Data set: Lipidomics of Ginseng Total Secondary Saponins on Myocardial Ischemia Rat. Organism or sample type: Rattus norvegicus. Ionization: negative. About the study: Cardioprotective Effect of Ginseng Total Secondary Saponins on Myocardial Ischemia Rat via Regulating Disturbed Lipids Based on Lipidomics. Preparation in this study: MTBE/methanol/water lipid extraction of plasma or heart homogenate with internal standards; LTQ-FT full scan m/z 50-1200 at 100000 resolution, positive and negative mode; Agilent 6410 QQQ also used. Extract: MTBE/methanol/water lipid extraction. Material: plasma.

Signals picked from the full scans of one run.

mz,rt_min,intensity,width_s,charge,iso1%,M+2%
723.503,3.29,1.7e4,5,1,44,-
836.588,3.39,1.9e4,5,1,43,-
512.300,6.98,2.2e4,8,1,25,-
586.316,7.10,1.6e4,7,1,34,-
562.316,7.19,1.3e4,7,1,26,-
538.316,7.30,1.0e5,9,1,29,3
606.303,7.30,1.3e4,8,1,28,-
1031.636,7.32,6.6e3,5,1,67,-
619.290,7.36,9.5e3,9,1,38,-
564.332,7.47,1.3e5,8,-,-,-
1083.667,7.47,9.4e3,4,1,43,-
581.322,7.47,6.1e3,7,-,-,-
1108.672,7.49,7.2e3,5,-,-,-
526.316,7.52,2.7e4,8,1,33,-
612.331,7.60,2.5e5,5,1,31,5
714.478,7.60,1.2e4,36,-,-,-
680.319,7.60,9.9e3,7,1,35,-
552.311,7.60,7.5e3,5,-,-,-
827.563,7.61,7.9e3,23,-,-,-
632.318,7.63,2.8e4,11,1,30,-
581.321,7.63,9.4e3,10,1,26,-
1155.668,7.63,8.8e3,7,1,56,-
564.331,7.67,6.2e5,7,1,26,3
1107.665,7.67,1.2e5,8,1,59,21
1083.666,7.67,4.6e4,8,1,59,21
723.503,7.67,2.7e4,9,1,42,12
504.310,7.67,2.0e4,11,1,23,-
588.330,7.69,1.4e6,9,1,29,4
1131.665,7.69,5.4e4,8,1,63,22
528.310,7.69,2.6e4,9,1,26,-
836.588,7.69,1.5e4,15,-,-,-
605.321,7.69,1.5e4,9,1,29,-
1175.655,7.69,7.0e3,9,1,42,-
656.318,7.70,2.7e4,10,1,40,-
578.302,7.70,9.2e3,10,1,28,37
826.559,7.74,1.8e4,23,-,-,-
715.471,7.74,1.1e4,37,-,-,-
713.474,7.76,3.0e4,37,-,-,-
740.493,7.76,3.0e4,20,1,42,-
853.578,7.76,1.5e4,20,1,39,-
500.279,7.76,7.8e3,5,-,-,-
540.318,7.79,9.4e3,5,-,-,-
1059.667,7.81,1.7e4,8,1,69,-
814.561,7.83,9.3e3,7,1,74,-
540.331,7.85,6.3e5,7,1,27,3
1035.666,7.85,9.2e4,7,1,56,16
1103.655,7.85,9.8e3,7,1,56,-
552.331,7.85,9.3e3,8,-,-,-
614.347,7.90,3.7e4,7,1,27,6
820.518,7.98,1.3e4,7,1,44,-
723.503,8.03,3.1e4,12,-,-,-
1103.653,8.03,2.9e4,11,1,58,17
530.302,8.03,9.7e3,11,-,-,-
540.330,8.05,1.5e6,10,1,25,2
1035.663,8.05,5.6e5,9,1,55,17
1085.680,8.05,1.6e4,11,1,62,-
517.832,8.05,1.5e4,9,2,54,-
1052.654,8.05,1.1e4,12,1,47,-
480.310,8.07,3.7e4,11,1,27,-
724.506,8.08,1.1e4,12,1,17,-
557.321,8.12,1.9e4,17,-,-,-
1025.636,8.12,6.4e3,14,-,-,-
608.318,8.14,4.3e4,16,1,31,-
1061.680,8.14,3.7e4,7,1,53,16
590.347,8.16,3.5e4,14,1,32,6
947.613,8.16,1.5e4,7,1,47,-
614.347,8.19,1.2e4,8,1,31,-
566.346,8.34,1.1e6,8,1,28,3
634.334,8.34,4.1e4,11,1,35,6
506.326,8.34,2.0e4,10,1,26,-
583.337,8.34,2.0e4,10,1,29,-
1087.699,8.36,6.9e4,8,1,59,20
713.474,8.37,2.9e4,23,1,39,-
826.559,8.37,1.3e4,23,1,49,31
556.318,8.37,8.9e3,9,-,-,-
1047.703,8.39,1.1e4,5,1,62,20
526.352,8.41,3.7e4,8,1,30,-
740.493,8.41,3.2e4,23,1,37,-
853.578,8.41,1.2e4,24,1,50,12
592.363,8.43,8.9e3,7,-,-,-
594.339,8.43,6.5e3,7,-,-,-
616.363,8.48,1.3e4,7,1,35,-
554.347,8.59,1.2e5,7,1,27,4
622.335,8.59,1.0e4,9,1,21,-
592.363,8.63,6.0e4,7,1,31,-
552.368,8.70,3.7e4,8,1,29,-
599.321,8.72,1.3e4,8,1,32,-
580.363,8.83,1.1e4,8,1,29,-
740.493,8.90,2.8e4,16,1,37,-
568.362,8.92,1.0e6,7,1,26,3
1091.731,8.92,6.3e4,7,1,70,21
853.579,8.96,1.2e4,15,1,45,-
636.350,9.09,5.5e4,15,-,-,-
585.352,9.09,2.7e4,15,1,27,-
558.334,9.09,1.4e4,14,1,25,31
508.341,9.10,6.4e4,11,1,28,3
724.507,9.10,1.6e4,12,-,-,-
568.362,9.12,1.9e6,12,1,28,4
1091.726,9.12,4.5e5,9,1,58,20
545.864,9.12,9.6e3,7,2,56,-
837.592,9.12,9.0e3,14,-,-,-
1081.699,9.12,7.8e3,11,1,63,32
1108.718,9.14,8.9e3,11,1,63,-
1159.716,9.16,2.0e4,11,1,64,-
723.503,9.17,3.7e4,12,-,-,-
637.353,9.21,1.7e4,14,1,18,-
713.474,9.23,4.3e4,10,1,37,31
826.559,9.23,2.7e4,8,1,42,23
1003.676,9.23,2.7e4,7,1,52,13
740.493,9.25,3.9e4,11,1,33,9
480.310,9.25,2.0e4,8,1,22,-
853.578,9.25,1.9e4,9,1,42,-
1117.747,9.30,6.3e3,8,1,57,-
594.378,9.32,1.1e5,8,1,32,5
662.366,9.34,8.6e3,8,1,34,-
554.384,9.48,1.4e4,7,1,29,-
715.471,9.52,8.2e3,10,-,-,-
582.379,9.63,5.0e4,15,1,28,5
607.474,9.76,6.5e3,4,-,-,-
740.493,9.81,6.4e4,11,1,38,9
723.503,9.81,6.3e4,7,1,42,10
853.578,9.81,4.1e4,8,1,42,10
836.588,9.81,4.0e4,8,1,45,10
713.474,9.81,3.9e4,9,1,37,32
826.559,9.81,2.7e4,8,1,47,30
596.394,10.07,3.5e4,8,1,33,-
622.410,10.18,1.4e4,5,-,-,-
713.474,10.23,5.8e4,8,1,35,29
853.578,10.23,4.4e4,8,1,50,11
826.559,10.23,4.0e4,7,1,42,27
724.507,10.23,1.6e4,5,1,18,-
939.645,10.23,7.0e3,4,1,48,-
742.500,10.23,6.6e3,19,-,-,-
465.305,10.25,5.9e4,3,-,-,-
712.398,10.32,1.6e4,7,1,45,12
748.374,10.32,6.4e3,4,-,-,-
766.385,10.34,2.2e4,7,1,49,29
793.404,10.34,1.4e4,5,1,33,-
540.272,10.34,9.7e3,5,1,31,-
758.403,10.34,8.8e3,5,1,45,-
776.414,10.36,4.5e4,7,1,47,12
730.408,10.36,1.3e4,8,1,49,-
740.493,10.39,7.9e4,10,1,36,-
723.503,10.41,4.9e4,5,1,40,7
713.474,10.41,4.8e4,8,1,40,33
853.578,10.41,4.7e4,8,1,44,12
826.559,10.41,3.3e4,8,1,54,35
750.390,10.52,8.4e4,5,1,46,31
714.413,10.52,7.5e4,5,1,48,12
760.419,10.52,6.9e4,5,1,43,-
777.409,10.52,4.8e4,4,1,51,10
828.407,10.52,2.3e4,5,1,34,-
536.343,10.54,1.0e4,7,1,24,-
734.395,10.59,3.5e5,5,1,42,27
761.414,10.59,8.5e4,5,1,45,9
699.408,10.59,7.5e3,8,-,-,-
744.423,10.61,6.0e5,5,1,43,9
698.418,10.61,4.4e5,5,1,40,9
812.412,10.61,4.4e4,7,1,45,11
783.435,10.61,1.4e4,5,1,35,-
508.283,10.61,6.9e3,4,-,-,-
663.473,10.63,6.9e3,5,-,-,-
551.360,10.74,2.5e4,5,1,33,-
624.425,10.81,2.2e4,7,1,36,-
650.441,10.87,2.3e4,7,1,38,-
713.474,10.98,3.9e4,11,1,36,30
853.578,10.98,2.6e4,10,1,52,12
740.493,11.00,6.1e4,10,1,41,9
826.559,11.00,2.2e4,11,1,45,24
627.409,11.00,6.3e3,10,-,-,-
762.427,11.05,7.2e3,4,-,-,-
509.331,11.10,7.3e3,5,-,-,-
621.402,11.12,1.0e4,7,1,44,-
638.441,11.12,6.2e3,5,-,-,-
579.391,11.30,2.8e5,5,1,33,5
647.379,11.30,1.4e4,5,1,28,-
879.478,11.30,9.3e3,5,1,54,-
862.488,11.30,9.3e3,3,-,-,-
714.413,11.30,9.3e3,4,1,33,-
605.407,11.36,1.4e4,7,1,41,-
652.457,11.41,3.6e4,5,1,31,-
678.472,11.45,8.8e3,7,-,-,-
564.345,11.60,2.4e4,5,1,39,-
854.499,11.63,3.5e4,4,-,-,-
761.546,11.65,8.8e3,4,1,41,-
872.546,11.71,6.7e3,7,1,55,-
719.535,11.72,2.4e4,5,1,43,-
574.452,11.72,7.9e3,5,-,-,-
830.498,11.74,2.7e5,5,1,46,13
738.509,11.74,2.6e4,4,1,46,9
855.503,11.74,1.9e4,4,1,42,-
415.249,11.74,9.3e3,3,-,-,-
852.480,11.74,7.8e3,7,1,43,-
607.422,11.76,3.3e5,5,1,36,5
939.644,11.76,2.7e4,9,1,48,23
675.410,11.76,2.3e4,4,1,36,-
531.351,11.76,2.2e4,4,1,33,-
819.567,11.76,1.4e4,4,1,53,-
857.520,11.76,1.3e4,5,1,55,-
725.434,11.76,1.2e4,4,-,-,-
665.381,11.76,1.2e4,4,-,-,-
627.410,11.76,9.8e3,21,1,31,-
822.530,11.76,8.7e3,9,1,38,-
752.454,11.76,6.6e3,5,-,-,-
723.419,11.76,6.5e3,3,-,-,-
743.397,11.76,6.4e3,4,-,-,-
826.559,11.78,1.6e5,10,1,42,29
735.522,11.78,3.4e4,5,1,49,32
806.499,11.78,1.8e4,5,1,50,-
857.518,11.78,1.5e4,12,1,51,-
670.418,11.78,1.2e4,4,-,-,-
714.509,11.78,1.0e4,4,1,37,13
643.399,11.78,9.1e3,4,-,-,-
713.474,11.80,1.8e5,17,1,37,30
745.551,11.80,1.6e5,7,1,42,9
853.578,11.80,1.0e5,11,1,45,11
836.588,11.80,2.8e4,12,1,55,14
813.539,11.80,1.5e4,5,1,52,-
762.541,11.80,1.3e4,5,1,42,-
966.664,11.80,9.9e3,10,1,66,-
685.530,11.80,7.6e3,4,-,-,-
764.524,11.80,6.3e3,5,1,49,-
740.493,11.82,1.5e5,15,1,35,-
600.391,11.82,1.4e4,26,1,35,34
803.510,11.82,6.9e3,7,1,33,-
898.562,11.85,6.4e4,5,1,62,15
848.546,11.87,4.9e4,8,1,46,12
881.520,11.87,3.8e4,5,1,54,-
798.531,11.91,3.4e4,5,1,44,-
771.567,11.91,8.8e3,5,-,-,-
774.530,11.94,5.6e4,5,1,43,-
733.551,11.94,4.1e4,5,1,40,10
836.546,11.96,1.7e4,5,1,52,-
942.550,11.96,1.3e4,5,1,57,-
864.533,11.96,1.2e4,7,1,57,-
891.552,11.96,9.4e3,5,1,55,-
874.561,11.98,4.2e5,5,1,47,13
925.508,11.98,2.0e4,5,1,52,-
437.280,11.98,1.4e4,7,2,41,-
900.577,11.98,1.4e4,5,1,49,-
892.533,11.98,9.5e3,7,-,-,-
857.518,12.00,6.5e5,4,1,46,11
824.545,12.00,1.1e5,8,1,47,-
428.759,12.00,2.3e4,4,2,50,-
847.597,12.02,8.3e3,5,1,49,-
800.546,12.03,1.4e5,8,1,49,-
833.519,12.03,1.3e5,7,1,50,12
868.533,12.03,1.0e4,8,1,46,-
782.499,12.05,1.3e4,5,-,-,-
763.562,12.05,1.1e4,7,-,-,-
883.535,12.07,1.4e5,7,1,48,15
826.560,12.09,4.8e5,4,1,47,11
812.545,12.09,3.9e4,5,1,46,-
894.549,12.09,2.0e4,4,1,61,-
413.280,12.09,1.7e4,4,2,43,-
816.532,12.09,1.2e4,4,1,48,-
766.541,12.09,1.1e4,4,-,-,-
843.552,12.09,8.1e3,3,-,-,-
859.536,12.11,6.4e4,5,1,54,15
808.514,12.11,1.5e4,4,1,47,-
788.546,12.14,4.0e4,5,1,41,51
918.550,12.14,3.4e4,9,1,51,12
840.533,12.14,2.6e4,8,1,46,29
867.552,12.14,1.9e4,9,1,38,-
850.560,12.16,2.2e6,6,1,50,13
425.281,12.16,6.3e4,6,2,61,-
425.286,12.16,1.8e4,6,2,53,-
747.566,12.18,1.5e6,6,1,42,8
687.546,12.18,3.6e4,7,1,36,9
871.536,12.18,3.0e4,6,1,59,11
815.554,12.20,2.8e4,7,1,51,13
635.453,12.20,2.2e4,5,1,44,-
764.557,12.20,1.7e4,7,1,32,-
737.537,12.20,1.3e4,9,1,56,33
849.614,12.20,8.4e3,5,-,-,-
909.551,12.21,2.0e5,5,1,48,16
876.577,12.21,1.9e5,5,1,53,15
750.529,12.21,1.9e4,5,1,41,-
814.562,12.21,1.1e4,5,-,-,-
773.582,12.23,7.3e4,4,1,48,-
762.508,12.23,2.6e4,4,1,40,-
902.593,12.23,1.9e4,4,1,67,-
740.493,12.23,1.9e4,5,1,45,-
413.278,12.23,8.0e3,7,-,-,-
852.576,12.25,3.2e5,14,1,52,13
776.545,12.25,7.4e4,5,1,44,-
426.288,12.25,1.3e4,15,2,40,-
809.519,12.25,6.2e3,7,1,26,-
894.548,12.27,5.6e4,5,1,47,13
816.532,12.27,3.3e4,5,1,42,32
413.285,12.27,2.2e4,5,2,44,-
843.551,12.27,2.0e4,5,1,33,-
834.531,12.27,7.4e3,5,-,-,-
826.560,12.28,2.5e6,6,1,47,11
413.280,12.28,7.2e4,5,2,57,-
766.540,12.28,2.5e4,6,1,54,-
827.540,12.28,1.3e4,6,-,-,-
911.567,12.30,4.4e4,5,1,56,17
886.529,12.30,2.3e4,9,-,-,-
749.583,12.30,1.4e4,4,-,-,-
885.550,12.32,2.7e6,5,1,48,12
442.775,12.32,7.6e4,6,2,61,-
835.535,12.32,2.7e4,5,1,48,-
442.781,12.32,2.4e4,5,-,-,-
864.576,12.32,9.6e3,8,1,70,-
804.546,12.32,8.0e3,6,-,-,-
953.539,12.32,6.4e3,11,-,-,-
742.540,12.33,2.7e4,7,1,46,-
802.560,12.35,2.4e6,6,1,46,10
401.280,12.35,5.8e4,7,-,-,-
401.285,12.35,1.8e4,7,-,-,-
803.598,12.35,7.5e3,6,1,34,-
803.615,12.35,7.1e3,5,-,-,-
792.533,12.37,1.8e4,9,1,49,-
819.551,12.37,1.5e4,9,1,43,-
861.551,12.38,1.1e5,6,1,45,13
761.583,12.38,7.2e3,4,-,-,-
870.549,12.40,3.0e4,9,1,51,15
862.598,12.40,1.9e4,5,1,48,13
738.509,12.40,1.8e4,7,1,39,-
764.546,12.40,1.1e4,5,-,-,-
828.576,12.42,7.5e5,6,1,49,11
810.530,12.42,5.3e4,6,1,49,14
414.288,12.42,2.6e4,5,2,52,-
818.548,12.42,1.5e4,5,-,-,-
414.293,12.42,6.4e3,5,-,-,-
714.509,12.44,3.6e4,4,1,35,-
746.514,12.44,3.4e4,5,1,55,13
896.564,12.44,2.6e4,6,1,43,-
764.525,12.44,2.2e4,4,1,39,-
802.540,12.44,2.1e4,4,-,-,-
740.494,12.44,2.0e4,12,-,-,-
845.567,12.44,1.0e4,5,1,46,-
768.556,12.44,8.1e3,8,-,-,-
840.576,12.45,1.6e5,4,1,46,12
810.566,12.45,4.9e4,5,1,49,10
911.566,12.45,4.4e4,5,1,53,13
790.562,12.45,2.3e4,4,1,47,-
714.478,12.45,2.2e4,11,-,-,-
851.629,12.45,1.7e4,5,1,49,13
772.530,12.45,1.1e4,4,1,64,-
887.566,12.47,2.3e5,5,1,56,15
866.592,12.47,1.1e4,10,1,60,-
443.782,12.47,7.8e3,5,-,-,-
812.582,12.49,1.5e5,6,1,53,13
740.524,12.49,9.0e3,6,-,-,-
878.591,12.50,1.6e6,6,1,52,13
439.296,12.50,5.1e4,6,2,63,-
946.580,12.50,5.1e4,6,1,54,18
439.302,12.50,1.5e4,5,2,49,-
880.569,12.50,9.2e3,6,1,38,-
816.577,12.52,1.0e5,6,1,44,18
868.564,12.52,3.2e4,7,1,54,27
904.607,12.52,2.0e4,5,1,63,-
895.582,12.52,2.0e4,7,-,-,-
723.504,12.52,1.2e4,7,-,-,-
899.566,12.52,8.9e3,7,1,48,-
838.598,12.54,8.4e4,6,1,54,16
788.582,12.54,3.0e4,5,1,49,-
864.613,12.54,1.2e4,7,1,62,-
786.566,12.54,1.1e4,4,1,30,-
803.198,12.54,8.8e3,6,-,-,-
716.475,12.54,7.8e3,10,-,-,-
722.514,12.56,8.2e4,5,1,44,-
913.582,12.56,7.5e4,5,1,49,16
600.390,12.56,8.7e3,14,-,-,-
778.560,12.57,6.0e5,4,1,41,8
775.597,12.57,1.6e5,4,1,46,-
846.549,12.57,2.1e4,4,-,-,-
790.540,12.57,1.8e4,5,-,-,-
842.592,12.57,1.7e4,6,1,34,-
814.599,12.57,1.3e4,4,-,-,-
795.551,12.57,1.1e4,5,-,-,-
768.532,12.57,1.1e4,4,-,-,-
880.608,12.59,2.7e5,4,1,56,14
872.564,12.59,2.6e4,5,1,50,-
801.613,12.59,1.3e4,6,1,55,-
794.548,12.59,1.1e4,6,-,-,-
440.304,12.59,8.3e3,4,-,-,-
837.550,12.59,8.1e3,4,-,-,-
804.576,12.61,7.2e5,7,1,46,13
748.529,12.61,3.5e4,8,1,49,-
402.288,12.61,2.7e4,6,2,43,-
871.582,12.61,2.1e4,7,1,58,-
854.591,12.62,4.0e6,5,1,49,11
427.296,12.62,1.2e5,5,2,62,-
922.580,12.62,3.9e4,7,1,53,-
844.563,12.62,3.8e4,7,1,55,-
427.301,12.62,3.4e4,5,2,43,-
794.571,12.62,2.4e4,7,1,43,-
744.556,12.62,1.4e4,6,-,-,-
892.608,12.62,9.5e3,10,-,-,-
854.806,12.62,7.6e3,5,1,45,-
854.824,12.62,7.6e3,5,-,-,-
855.477,12.62,7.4e3,5,-,-,-
854.895,12.62,6.2e3,4,2,79,-
855.564,12.64,1.1e4,9,-,-,-
698.513,12.64,6.3e3,8,-,-,-
804.557,12.66,2.9e4,7,-,-,-
827.629,12.66,1.3e4,7,1,58,19
